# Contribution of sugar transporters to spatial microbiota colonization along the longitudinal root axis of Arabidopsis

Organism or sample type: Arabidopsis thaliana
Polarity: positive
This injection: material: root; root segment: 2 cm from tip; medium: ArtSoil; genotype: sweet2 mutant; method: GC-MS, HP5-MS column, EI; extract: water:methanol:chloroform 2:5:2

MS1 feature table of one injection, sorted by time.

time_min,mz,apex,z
18.01,284.1,1.8e3,-
18.01,241.1,1.8e3,-
18.02,340.3,1.9e3,-
18.02,417.1,3.1e3,1
18.02,205.0,2.6e3,-
18.05,315.0,2.3e3,-
18.05,247.0,1.7e3,1
18.05,387.1,3.6e3,-
18.05,388.1,1.7e3,-
18.05,299.0,5.0e3,1
18.09,71.1,4.8e3,-
18.09,85.0,3.5e3,-
18.09,99.0,1.7e3,-
18.17,219.0,2.2e3,-
18.17,204.1,5.8e3,-
18.17,292.1,2.4e3,-
18.17,305.1,2.0e3,1
18.18,217.1,8.7e3,-
18.21,239.1,3.4e3,-
18.23,87.0,3.8e3,-
18.23,266.0,4.2e3,-
18.23,382.9,1.6e3,-
18.23,534.0,1.6e3,-
18.24,325.0,1.4e4,-
18.24,133.0,1.0e4,-
18.24,279.0,1.0e4,-
18.24,145.1,7.4e3,-
18.24,459.0,5.7e3,1
18.24,371.1,5.5e3,1
18.24,413.1,4.6e3,-
18.24,400.0,4.5e3,-
18.24,359.0,4.2e3,1
18.24,206.0,4.0e3,-
18.24,280.0,3.9e3,-
18.24,384.9,3.8e3,1
18.24,248.9,3.7e3,-
18.24,490.1,3.5e3,-
18.24,340.0,3.2e3,-
18.24,491.1,2.7e3,1
18.24,533.0,2.5e3,-
18.24,462.9,2.5e3,-
18.24,414.0,2.4e3,-
18.24,235.0,2.1e3,-
18.24,577.2,1.8e3,1
18.24,205.0,1.4e4,-
18.24,265.0,1.3e4,-
18.24,399.0,1.0e4,-
18.24,370.1,1.0e4,-
18.24,339.0,8.0e3,-
18.24,475.0,7.8e3,1
18.24,461.0,7.4e3,1
18.24,117.0,5.7e3,-
18.24,326.0,5.7e3,-
18.24,193.0,4.7e3,-
18.24,535.0,4.4e3,1
18.24,251.0,3.6e3,-
18.24,487.1,3.5e3,1
18.24,323.0,3.0e3,-
18.24,353.1,2.7e3,-
18.24,285.0,2.4e3,1
18.24,473.0,2.4e3,-
18.24,163.0,2.2e3,-
18.24,176.9,2.0e3,-
18.24,345.0,1.6e3,-
18.24,191.0,1.5e4,1
18.24,489.1,6.4e3,-
18.24,219.0,3.3e3,-
18.24,259.1,3.0e3,-
18.24,477.0,2.8e3,1
18.24,563.1,2.1e3,1
18.24,387.0,2.1e3,-
18.24,537.0,1.9e3,1
18.24,263.0,1.9e3,-
18.24,595.0,1.8e3,1
18.25,217.1,1.0e4,1
18.25,331.1,5.8e3,-
18.25,319.1,3.2e3,1
18.25,189.0,2.7e3,-
18.25,262.1,2.7e3,-
18.25,204.1,4.7e3,-
18.25,307.1,4.0e3,1
18.25,421.2,2.7e3,1
18.25,332.1,2.2e3,-
18.25,305.1,2.6e3,1
18.25,89.0,1.7e3,-
18.27,299.0,3.0e3,1
18.36,145.0,2.0e3,-
18.37,117.0,5.3e3,-
18.37,369.3,3.7e3,1
18.38,218.0,2.6e3,-
18.41,331.1,1.6e3,-
18.51,66.9,2.0e3,-
18.55,318.1,1.2e4,1
18.55,299.0,7.5e3,1
18.55,389.1,2.4e3,1
18.56,315.1,9.4e3,1
18.56,387.1,4.2e3,1
18.56,343.1,1.7e3,1
18.59,201.0,1.7e3,-
18.61,245.0,1.6e3,-
18.63,221.0,5.4e3,1
18.63,369.0,1.8e3,-
18.63,295.1,2.5e3,-
18.64,204.0,4.4e3,-
18.71,129.0,4.6e3,-
18.71,201.1,3.1e3,1
18.77,205.0,2.3e3,-
18.77,360.1,2.6e3,-
18.77,430.1,2.4e3,1
18.89,165.1,2.6e3,-
18.93,66.9,1.6e3,-
18.95,204.0,5.9e3,-
18.95,361.1,3.0e3,1
19.01,204.1,1.2e4,-
19.01,206.0,1.6e3,-
19.04,363.1,2.4e3,1
19.04,273.1,2.2e3,1
19.04,157.0,1.7e3,-
19.06,117.0,6.2e3,-
19.06,116.0,2.5e3,-
19.06,161.0,1.6e3,-
19.08,114.0,1.8e3,-
19.10,217.1,8.5e3,-
19.10,172.1,5.6e3,-
19.10,271.0,3.0e3,-
19.10,169.0,3.0e3,-
19.10,243.0,2.8e3,-
19.10,218.1,2.7e3,-
19.10,200.0,2.1e3,-
19.10,319.1,2.0e3,-
19.11,361.2,1.1e4,1
19.11,84.0,1.9e3,-
19.11,289.1,1.6e3,-
19.11,129.0,3.6e3,-
19.11,331.0,1.7e3,-
19.12,192.0,3.3e3,-
19.12,299.0,2.0e3,-
19.12,161.0,1.7e3,-
19.13,145.1,8.8e3,-
19.13,459.0,6.7e3,1
19.13,206.1,4.6e3,-
19.13,87.0,3.6e3,-
19.13,150.0,2.8e3,-
19.13,163.0,2.6e3,-
19.13,488.0,2.3e3,-
19.13,263.0,2.0e3,-
19.13,537.0,2.0e3,1
19.13,595.0,1.9e3,1
19.13,203.0,1.7e3,-
19.13,154.9,1.7e3,-
19.13,225.0,1.7e3,-
19.13,310.9,1.6e3,-
19.13,279.1,1.3e4,-
19.13,205.0,1.3e4,-
19.13,399.0,1.2e4,1
19.13,191.0,1.2e4,-
19.13,133.0,1.1e4,-
19.13,339.0,1.1e4,-
19.13,461.0,9.8e3,1
19.13,475.0,9.2e3,1
19.13,489.1,9.0e3,1
19.13,577.2,8.8e3,1
19.13,535.0,6.2e3,1
19.13,413.1,5.5e3,1
19.13,193.0,5.1e3,-
19.13,280.1,4.8e3,-
19.13,385.0,4.5e3,1
19.13,579.2,4.4e3,1
19.13,340.0,4.3e3,-
19.13,250.9,4.1e3,-
19.13,248.9,4.1e3,-
19.13,353.0,4.0e3,-
19.13,487.1,3.7e3,-
19.13,533.0,3.6e3,1
19.13,473.0,3.5e3,-
19.13,219.0,3.4e3,-
19.13,563.1,3.1e3,1
19.13,323.0,3.0e3,1
19.13,491.1,3.0e3,1
19.13,383.0,2.5e3,-
19.13,443.1,2.4e3,1
19.13,176.9,2.3e3,-
19.13,474.0,1.8e3,-
19.13,519.0,1.8e3,1
19.13,477.0,3.2e3,1
19.13,189.0,2.6e3,-
19.13,235.0,2.4e3,-
19.13,549.1,2.0e3,-
19.13,387.0,1.9e3,-
19.25,97.0,1.5e3,-
19.32,91.0,2.6e3,-
19.32,206.0,1.7e3,-
19.33,85.0,3.4e3,-
19.34,371.3,5.9e3,1
19.34,203.0,1.7e3,-
19.46,361.1,2.6e3,-
19.51,221.0,5.7e3,1
19.51,369.0,2.0e3,1
19.51,66.9,1.9e3,-
19.51,218.1,8.2e3,-
